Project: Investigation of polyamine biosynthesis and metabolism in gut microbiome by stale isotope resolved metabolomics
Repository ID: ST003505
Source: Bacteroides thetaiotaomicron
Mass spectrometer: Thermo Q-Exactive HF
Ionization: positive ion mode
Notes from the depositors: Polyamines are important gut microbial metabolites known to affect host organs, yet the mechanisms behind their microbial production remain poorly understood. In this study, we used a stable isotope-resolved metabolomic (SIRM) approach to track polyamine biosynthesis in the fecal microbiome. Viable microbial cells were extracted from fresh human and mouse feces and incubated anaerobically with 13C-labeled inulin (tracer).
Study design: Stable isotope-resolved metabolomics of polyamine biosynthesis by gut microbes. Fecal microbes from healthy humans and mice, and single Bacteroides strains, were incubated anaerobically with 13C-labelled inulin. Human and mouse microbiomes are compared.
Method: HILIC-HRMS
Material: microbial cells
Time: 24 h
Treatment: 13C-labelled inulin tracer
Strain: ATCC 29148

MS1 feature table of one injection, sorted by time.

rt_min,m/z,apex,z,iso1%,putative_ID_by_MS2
7.69,100.0761,8.0e6,1,6,
7.71,117.0742,1.1e7,-,-,
7.79,166.0532,2.8e7,1,5,Methionine sulfoxide; C5H11NO3S [M+H]+
7.80,162.1124,7.9e7,1,8,C7H16NO3+
7.80,260.1967,1.2e7,1,13,
7.80,102.1281,3.9e6,-,-,
7.87,88.0762,5.7e6,-,-,
7.87,213.0981,4.2e6,1,10,
7.87,160.1332,3.8e6,1,9,C8H18NO2+
7.88,146.1175,4.5e6,-,-,C7H16NO2+
7.91,88.0762,5.7e6,-,-,
7.94,256.0814,4.9e6,1,13,
7.94,247.1287,4.7e6,-,-,C10H19N2O5+
7.94,288.2028,4.7e6,1,13,
7.94,102.1281,4.1e6,-,-,
8.02,175.1077,6.6e7,1,8,
8.03,118.0865,4.2e6,-,-,
8.03,102.1281,4.2e6,-,-,
8.07,116.0709,8.7e6,-,-,
8.12,246.1812,1.6e7,1,13,C11H24N3O3+
8.12,274.1872,6.8e6,1,12,
8.12,104.0710,4.4e6,-,-,
8.12,118.0865,4.3e6,-,-,
8.18,100.0761,6.4e6,-,-,
8.18,118.0865,4.2e6,-,-,
8.25,118.0865,4.4e6,-,-,
8.35,120.0657,1.0e7,-,-,C4H10NO3+
8.35,212.0950,9.3e6,-,-,C7H18NO4S+
8.35,321.1718,7.8e6,-,-,
8.35,100.0761,7.0e6,-,-,
8.35,118.0865,4.4e6,-,-,
8.43,102.1281,3.8e6,-,-,
8.44,168.0768,4.9e6,1,8,
8.50,102.1281,3.8e6,-,-,
8.55,156.0768,1.0e7,-,-,C6H9N3O2 [M+H]+
8.56,132.1020,3.7e6,-,-,C6H14NO2+
8.56,88.0762,5.5e6,-,-,
8.56,252.1076,4.8e6,-,-,C9H18NO7+
8.57,120.0656,1.0e8,-,-,C4H10NO3+
8.60,74.0607,5.1e6,1,5,
8.62,120.0656,1.4e8,1,5,C4H10NO3+
8.62,246.1811,1.8e7,1,13,C11H24N3O3+
8.62,102.0553,1.4e7,1,4,
8.62,102.1281,4.2e6,-,-,
8.70,274.1872,7.1e6,1,12,C11H24N5O3+
8.71,102.1281,4.2e6,-,-,
8.74,156.0767,4.7e7,-,-,C6H10N3O2+
8.76,341.6849,5.2e6,1,10,
8.77,284.0255,7.4e6,-,-,C8H14NO6S2+
8.79,118.0864,4.4e6,-,-,
8.80,132.1019,4.6e6,-,-,C6H14NO2+
8.81,146.0811,5.5e6,1,8,C6H12NO3+
8.87,100.0761,6.9e6,-,-,
8.87,277.6557,1.9e7,2,26,
8.87,247.1400,3.6e6,-,-,C9H19N4O4+
8.90,132.0767,3.6e6,-,-,Creatine; C4H9N3O2 [M+H]+
8.91,102.1281,4.9e6,-,-,
8.92,258.1099,1.5e8,1,9,C8H21NO6P+
8.92,110.0715,8.4e6,1,6,C5H8N3+
8.92,111.0556,7.1e6,-,-,
8.92,100.0761,7.0e6,-,-,
8.92,108.0559,5.7e6,-,-,C5H6N3+
8.95,110.0716,8.5e6,-,-,
8.95,88.0762,5.7e6,-,-,
8.96,156.0767,1.5e8,1,7,C6H10N3O2+
8.96,174.0873,7.2e6,1,7,C6H12N3O3+
8.96,132.0656,5.7e6,1,7,C5H10NO3+
8.97,100.0761,7.1e6,-,-,
9.03,90.0554,8.9e7,-,-,
9.09,132.1019,3.4e6,-,-,
9.10,110.0715,4.6e6,-,-,C5H8N3+
9.11,90.0554,1.3e8,1,0,
9.11,120.0657,4.0e6,-,-,C4H10NO3+
9.15,427.3891,5.7e6,1,27,
9.16,230.0957,7.1e6,1,9,Ergothioneine; C9H15N3O2S [M+H]+
9.18,90.0554,1.3e8,-,-,
9.22,132.0768,5.6e7,1,5,Creatine; C4H9N3O2 [M+H]+
9.22,91.0587,5.1e6,-,-,
9.22,102.1281,3.9e6,-,-,
9.26,229.1294,5.7e6,-,-,
9.26,102.1281,4.1e6,-,-,C6H16N+
9.30,90.0554,8.0e7,-,-,
9.30,88.0763,3.8e6,-,-,
9.30,129.0659,1.9e7,1,6,C5H9N2O2+
9.34,219.0975,5.1e6,1,11,C8H15N2O5+
9.34,132.0657,4.0e6,-,-,C5H10NO3+
9.40,104.0709,3.9e7,-,-,
9.40,120.0657,7.1e6,-,-,
9.40,130.0499,5.1e6,-,-,
9.40,470.2354,4.2e6,1,15,
9.41,147.0764,6.4e6,-,-,C5H11N2O3+
9.43,90.0554,2.9e7,-,-,
9.45,129.0660,8.8e6,-,-,C5H9N2O2+
9.45,120.0657,5.5e6,-,-,
9.46,86.0606,9.2e6,-,-,
9.48,88.0762,5.4e6,-,-,
9.48,105.0743,3.7e6,-,-,
9.51,285.6531,7.3e6,-,-,
9.51,102.1281,4.8e6,-,-,C6H16N+
9.52,86.0605,1.4e7,-,-,
9.52,105.0743,6.3e6,-,-,
9.52,146.0924,5.2e6,1,7,
9.53,286.1507,1.9e7,1,12,
9.53,190.1185,3.6e6,1,8,
9.54,148.0603,8.0e7,1,6,
9.54,130.0499,7.6e6,1,6,
9.55,258.1447,6.5e6,1,12,C11H20N3O4+
9.56,146.0924,5.9e6,1,6,4-guanidinobutanoic acid; C5H11N3O2 [M+H]+
9.58,86.0605,1.8e7,-,-,
9.59,87.0446,2.2e7,-,-,
9.62,148.0603,7.4e7,-,-,
9.62,146.0924,5.8e6,-,-,4-guanidinobutanoic acid; C5H11N3O2 [M+H]+
9.63,90.0555,5.3e6,-,-,
9.63,88.0762,4.8e6,-,-,
9.65,87.0445,3.0e7,-,-,
9.65,134.0448,4.4e6,-,-,C4H8NO4+
9.68,266.1232,1.1e7,-,-,C10H20NO7+
9.68,102.1281,4.9e6,-,-,C6H16N+
9.69,86.0605,3.9e7,-,-,
9.71,118.0864,5.7e6,-,-,
9.72,100.0761,7.1e6,1,6,
9.72,69.0341,3.9e6,-,-,
9.74,104.0708,2.8e8,1,5,C4H10NO2+
9.74,87.0445,4.6e7,1,4,
9.74,86.0606,3.9e7,-,-,
9.74,88.0762,5.6e6,-,-,
9.76,245.1131,6.1e6,-,-,
9.77,134.0448,6.4e6,-,-,C4H8NO4+
9.78,86.0605,3.5e7,-,-,
9.79,118.0865,6.4e6,-,-,C5H12NO2+
9.81,86.0605,3.7e7,1,6,
9.81,360.1496,4.4e6,1,13,
9.81,69.0342,3.6e6,-,-,
9.83,134.0448,1.1e7,-,-,C4H8NO4+
9.84,105.0743,1.4e7,-,-,
9.84,87.0446,4.3e7,-,-,
9.84,102.1281,4.9e6,-,-,
9.87,106.0502,5.0e6,-,-,
9.91,244.1654,8.7e6,-,-,C11H22N3O3+
9.91,227.1137,4.5e6,-,-,Carnosine; C9H14N4O3 [M+H]+
9.95,134.0448,1.4e7,1,6,
9.95,106.0502,7.2e6,1,4,
9.98,203.1137,6.6e6,1,8,C7H15N4O3+
9.99,76.0399,7.0e6,1,3,
10.00,136.5895,5.2e6,-,-,
10.00,88.0762,5.1e6,-,-,
10.00,102.1281,5.1e6,-,-,C6H16N+
10.00,272.1715,3.6e6,1,12,
10.06,329.1928,6.4e7,1,14,
10.06,301.1868,1.5e7,1,15,
10.06,184.0733,5.5e6,-,-,C5H15NO4P [M]+
10.06,151.0971,3.5e6,2,19,
10.08,248.1603,3.9e6,-,-,C10H22N3O4+
10.09,165.1002,2.7e7,2,15,
10.18,176.1029,6.2e7,-,-,Citrulline; C6H13N3O3 [M+H]+
10.18,159.0764,1.1e7,1,7,
10.18,118.0613,3.4e6,1,3,C3H8N3O2+
10.21,88.0762,5.5e6,-,-,
10.22,177.1062,4.1e6,-,-,
10.22,86.0606,3.7e6,-,-,C4H8NO+
10.23,246.1559,1.9e7,1,9,
10.23,218.1498,1.5e7,1,10,C9H20N3O3+
10.48,102.1281,7.2e6,-,-,
10.48,158.1539,4.4e6,-,-,
10.58,158.1539,5.4e6,1,10,
10.59,193.6110,3.5e6,2,17,
10.61,102.1281,6.2e6,-,-,
10.61,88.0762,5.1e6,-,-,
10.75,286.1508,7.1e6,1,12,C11H20N5O4+
10.78,272.1351,4.6e6,1,11,
10.83,102.1281,5.3e6,-,-,
10.83,88.0762,5.2e6,-,-,
10.89,178.0168,1.1e7,1,6,C5H8NO4S+
10.89,102.1281,5.0e6,-,-,
10.98,102.1281,5.4e6,-,-,
11.06,223.0746,5.7e6,1,8,
11.10,232.1403,7.3e6,1,9,C8H18N5O3+
11.14,190.1185,6.5e6,1,7,
11.14,88.0762,5.8e6,-,-,
11.18,218.1246,2.6e7,1,8,C7H16N5O3+
11.43,102.1281,4.7e6,-,-,
11.53,88.0762,5.5e6,-,-,
11.53,102.1281,5.4e6,-,-,
11.60,88.0763,5.1e6,-,-,
11.75,88.0762,5.4e6,-,-,
11.78,100.0761,7.5e6,-,-,
11.78,88.0762,5.6e6,-,-,
11.78,102.1281,5.1e6,-,-,
11.79,338.3413,2.6e7,1,24,C22H44NO+
11.79,383.3992,8.1e6,1,27,C24H51N2O+
11.80,102.1281,5.5e6,-,-,
11.83,88.0762,5.8e6,-,-,
11.86,337.1714,7.3e6,1,14,C12H25N4O7+
11.86,102.1281,5.4e6,-,-,
12.11,277.1028,4.9e6,1,11,C10H17N2O7+
12.17,128.0707,8.9e6,-,-,C6H10NO2+
12.21,88.0762,5.8e6,-,-,C4H10NO+
12.21,228.1705,5.2e6,1,12,C11H22N3O2+
12.21,118.0864,3.9e6,-,-,
12.24,128.0706,7.0e6,-,-,C6H10NO2+
